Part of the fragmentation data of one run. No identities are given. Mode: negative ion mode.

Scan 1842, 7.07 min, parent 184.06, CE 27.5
138.97 = 999 / 165.09 = 566 / 89.05 = 363 / 166.94 = 249 / 141.07 = 129 / 125.09 = 121 / 92.95 = 109 / 58.10 = 104 / 91.38 = 96 / 140.04 = 83 / 101.00 = 80 / 97.12 = 72 / 137.17 = 51 / 72.98 = 43

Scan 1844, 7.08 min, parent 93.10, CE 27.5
92.91 = 999 / 91.89 = 11

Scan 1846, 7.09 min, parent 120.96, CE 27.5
120.87 = 999 / 76.97 = 39 / 93.03 = 10

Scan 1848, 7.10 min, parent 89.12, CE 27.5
88.95 = 999 / 87.94 = 97

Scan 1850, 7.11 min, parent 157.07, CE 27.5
157.01 = 999 / 139.06 = 80 / 112.99 = 65 / 100.94 = 15 / 111.19 = 12 / 111.92 = 12 / 127.04 = 7 / 140.05 = 6 / 136.87 = 6 / 114.07 = 6 / 117.07 = 5

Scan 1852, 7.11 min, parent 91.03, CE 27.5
90.92 = 999 / 70.99 = 77 / 59.01 = 76 / 89.02 = 13

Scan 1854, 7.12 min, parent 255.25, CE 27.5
237.01 = 999 / 255.01 = 364 / 245.89 = 141 / 237.93 = 138 / 211.03 = 83 / 232.72 = 71 / 241.44 = 60 / 235.96 = 52 / 238.93 = 41 / 194.76 = 38 / 246.99 = 33 / 214.96 = 25 / 187.90 = 23 / 192.01 = 23

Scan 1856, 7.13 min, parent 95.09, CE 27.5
95.08 = 999 / 94.47 = 395

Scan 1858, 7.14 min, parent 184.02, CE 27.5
139.07 = 999 / 165.04 = 587 / 88.99 = 470 / 101.01 = 178 / 125.02 = 178 / 165.91 = 166 / 166.99 = 135 / 112.90 = 127 / 155.04 = 116 / 139.89 = 113 / 120.92 = 76 / 122.91 = 75 / 68.88 = 71 / 108.98 = 60

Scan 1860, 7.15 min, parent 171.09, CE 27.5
171.04 = 999 / 126.91 = 370 / 153.05 = 141 / 125.10 = 77 / 153.99 = 69 / 141.95 = 46 / 96.89 = 21 / 101.07 = 21 / 151.95 = 17 / 143.08 = 16 / 116.31 = 13 / 106.91 = 11 / 99.09 = 9 / 111.87 = 7

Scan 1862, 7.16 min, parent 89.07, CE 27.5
89.01 = 999 / 87.99 = 72

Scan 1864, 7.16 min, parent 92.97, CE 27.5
93.04 = 999

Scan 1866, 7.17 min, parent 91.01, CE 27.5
90.97 = 999 / 70.89 = 62 / 58.89 = 56 / 88.99 = 37

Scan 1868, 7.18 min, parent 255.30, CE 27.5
236.89 = 999 / 255.15 = 233 / 238.08 = 128 / 246.78 = 107 / 245.78 = 107 / 242.82 = 68 / 210.92 = 59 / 235.90 = 56 / 210.08 = 48 / 226.08 = 37 / 192.07 = 27 / 211.99 = 26 / 182.07 = 16 / 183.12 = 16

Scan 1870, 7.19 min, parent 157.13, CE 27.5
157.04 = 999 / 112.98 = 52 / 139.07 = 39 / 100.94 = 21 / 112.16 = 20 / 138.00 = 16 / 128.15 = 14 / 111.04 = 12 / 140.23 = 10 / 117.00 = 8

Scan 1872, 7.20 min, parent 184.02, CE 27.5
138.97 = 999 / 165.02 = 844 / 166.41 = 543 / 89.03 = 432 / 92.97 = 300 / 141.09 = 262 / 56.69 = 260 / 108.99 = 201 / 113.89 = 174 / 140.09 = 116 / 157.17 = 114 / 133.01 = 107 / 121.26 = 93 / 69.05 = 84

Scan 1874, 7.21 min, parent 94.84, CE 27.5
94.85 = 999 / 50.94 = 2

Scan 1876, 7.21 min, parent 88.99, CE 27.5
88.94 = 999 / 71.07 = 9

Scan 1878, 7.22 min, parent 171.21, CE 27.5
171.05 = 999 / 127.17 = 243 / 153.11 = 217 / 126.44 = 145 / 154.14 = 64 / 156.05 = 54 / 151.93 = 48 / 98.82 = 41 / 125.19 = 35 / 139.91 = 33 / 114.89 = 27 / 105.93 = 27 / 100.08 = 26 / 128.08 = 24

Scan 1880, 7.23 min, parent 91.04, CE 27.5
90.92 = 999 / 71.00 = 83 / 58.96 = 49 / 88.89 = 44

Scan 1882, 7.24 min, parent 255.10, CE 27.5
236.83 = 999 / 246.13 = 328 / 255.07 = 315 / 235.71 = 226 / 183.01 = 95 / 239.95 = 85 / 193.08 = 82 / 212.10 = 57 / 246.93 = 57 / 237.89 = 54 / 211.16 = 42 / 183.92 = 39 / 178.81 = 30 / 210.40 = 26

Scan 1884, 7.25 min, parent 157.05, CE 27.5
157.02 = 999 / 112.96 = 86 / 139.05 = 61 / 100.97 = 38 / 112.18 = 23 / 138.09 = 21 / 111.23 = 16 / 128.03 = 12 / 94.96 = 12 / 113.98 = 9 / 81.10 = 8 / 94.06 = 5

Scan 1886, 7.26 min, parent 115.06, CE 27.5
115.02 = 999 / 70.88 = 21 / 70.10 = 11 / 96.96 = 9

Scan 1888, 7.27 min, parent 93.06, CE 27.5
92.94 = 999

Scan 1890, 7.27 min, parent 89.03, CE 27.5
88.88 = 999 / 87.91 = 70

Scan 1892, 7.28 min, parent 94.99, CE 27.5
94.81 = 999

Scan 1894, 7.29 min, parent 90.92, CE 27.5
91.05 = 999 / 70.98 = 48 / 59.01 = 42 / 89.00 = 31

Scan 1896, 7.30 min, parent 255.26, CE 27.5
236.95 = 999 / 255.25 = 327 / 245.91 = 173 / 247.04 = 134 / 237.88 = 100 / 210.99 = 90 / 182.96 = 84 / 236.04 = 80 / 193.08 = 70 / 211.88 = 54 / 219.00 = 38 / 141.90 = 38 / 126.07 = 35 / 157.15 = 31

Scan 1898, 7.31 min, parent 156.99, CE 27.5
157.01 = 999 / 113.03 = 79 / 139.03 = 38 / 129.99 = 26 / 101.01 = 20 / 129.01 = 16 / 137.95 = 12 / 99.06 = 10 / 58.96 = 5

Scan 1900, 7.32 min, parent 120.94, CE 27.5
120.93 = 999 / 93.10 = 22 / 77.04 = 18

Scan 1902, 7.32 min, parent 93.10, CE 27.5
92.93 = 999 / 91.93 = 48

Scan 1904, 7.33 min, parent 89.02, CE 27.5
88.88 = 999

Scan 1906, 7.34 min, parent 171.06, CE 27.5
171.10 = 999 / 127.08 = 244 / 153.11 = 78 / 97.02 = 49 / 153.99 = 42 / 152.03 = 36 / 106.03 = 34 / 133.90 = 31 / 151.12 = 31 / 75.05 = 30 / 127.88 = 21 / 126.19 = 19 / 109.06 = 18 / 95.90 = 16

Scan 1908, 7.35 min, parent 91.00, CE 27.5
90.93 = 999 / 70.90 = 110 / 58.92 = 67 / 88.95 = 32

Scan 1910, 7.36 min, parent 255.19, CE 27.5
237.06 = 999 / 236.29 = 546 / 255.11 = 231 / 245.73 = 230 / 213.09 = 144 / 211.14 = 127 / 237.84 = 98 / 246.64 = 68 / 209.66 = 68 / 220.13 = 52 / 219.14 = 26 / 192.06 = 26 / 199.23 = 24 / 167.04 = 20

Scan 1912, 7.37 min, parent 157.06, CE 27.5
157.04 = 999 / 112.94 = 69 / 139.08 = 63 / 127.04 = 14 / 139.80 = 12 / 129.13 = 11 / 128.05 = 11 / 125.60 = 11 / 95.05 = 7 / 111.98 = 6

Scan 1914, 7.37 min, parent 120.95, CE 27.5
120.92 = 999 / 76.94 = 33 / 92.95 = 13 / 98.88 = 7

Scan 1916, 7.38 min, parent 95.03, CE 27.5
94.99 = 999 / 94.18 = 143

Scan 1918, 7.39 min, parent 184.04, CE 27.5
164.98 = 999 / 139.13 = 690 / 88.91 = 450 / 140.03 = 270 / 167.14 = 122 / 155.20 = 117 / 56.93 = 113 / 153.01 = 113 / 166.14 = 99 / 110.84 = 76 / 141.17 = 75 / 100.84 = 60 / 68.81 = 54 / 137.09 = 49

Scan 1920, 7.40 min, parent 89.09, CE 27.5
88.95 = 999 / 87.90 = 76

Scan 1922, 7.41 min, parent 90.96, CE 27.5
91.01 = 999 / 70.91 = 79 / 58.94 = 54 / 88.86 = 29

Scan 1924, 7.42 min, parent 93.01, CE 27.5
92.90 = 999

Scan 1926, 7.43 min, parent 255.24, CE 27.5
237.00 = 999 / 255.22 = 272 / 210.99 = 224 / 236.01 = 139 / 246.01 = 72 / 238.10 = 54 / 193.31 = 38 / 246.83 = 31 / 182.96 = 31 / 184.82 = 31 / 191.80 = 30 / 165.14 = 28 / 211.94 = 19 / 241.12 = 15

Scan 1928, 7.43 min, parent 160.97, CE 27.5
131.11 = 999 / 116.95 = 968 / 96.92 = 731 / 100.96 = 721 / 128.98 = 396 / 85.03 = 346 / 70.95 = 303 / 112.97 = 294 / 133.20 = 294 / 88.74 = 263 / 81.02 = 255 / 102.09 = 222 / 161.12 = 204 / 124.90 = 135

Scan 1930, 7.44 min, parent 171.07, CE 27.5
171.18 = 999 / 127.05 = 310 / 153.08 = 182 / 154.20 = 91 / 124.97 = 67 / 125.95 = 39 / 128.10 = 38 / 152.24 = 38 / 143.19 = 35 / 141.93 = 16 / 74.82 = 14 / 109.13 = 11 / 98.98 = 11 / 58.77 = 10

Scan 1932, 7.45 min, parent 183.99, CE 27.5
139.06 = 999 / 164.89 = 626 / 88.92 = 622 / 140.10 = 225 / 101.05 = 163 / 155.11 = 151 / 141.29 = 144 / 166.07 = 144 / 57.18 = 132 / 108.81 = 104 / 125.19 = 100 / 69.00 = 94 / 167.18 = 94 / 184.09 = 84

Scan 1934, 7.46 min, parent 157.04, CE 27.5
157.03 = 999 / 113.03 = 102 / 138.99 = 79 / 129.12 = 14 / 110.90 = 13 / 99.13 = 13 / 127.96 = 13 / 141.05 = 10 / 138.05 = 10 / 95.01 = 7 / 123.84 = 6 / 116.90 = 6

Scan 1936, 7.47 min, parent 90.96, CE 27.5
91.02 = 999 / 70.92 = 79 / 59.09 = 71 / 88.93 = 23

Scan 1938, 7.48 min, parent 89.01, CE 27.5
88.94 = 999

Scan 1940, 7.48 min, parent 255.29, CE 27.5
236.84 = 999 / 236.16 = 225 / 255.08 = 223 / 246.22 = 153 / 210.61 = 136 / 237.96 = 98 / 246.91 = 92 / 232.94 = 87 / 198.92 = 55 / 240.05 = 53 / 228.06 = 31 / 97.18 = 24 / 126.94 = 20 / 156.08 = 20

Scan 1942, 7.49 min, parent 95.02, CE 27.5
94.91 = 999 / 93.92 = 75

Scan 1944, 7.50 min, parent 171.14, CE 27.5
171.06 = 999 / 153.04 = 233 / 127.03 = 208 / 151.85 = 169 / 124.99 = 74 / 125.96 = 57 / 127.99 = 40 / 153.78 = 18 / 103.81 = 15 / 141.05 = 14 / 111.01 = 13 / 98.88 = 12 / 142.06 = 12 / 97.60 = 11

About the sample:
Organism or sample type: Rattus norvegicus
Acquired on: Thermo Q Exactive Orbitrap
Material: brain tissue
Method: negative mode, reversed phase C18-PFP
This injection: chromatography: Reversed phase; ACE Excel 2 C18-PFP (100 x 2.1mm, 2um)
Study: Cocaine administration and withdrawal
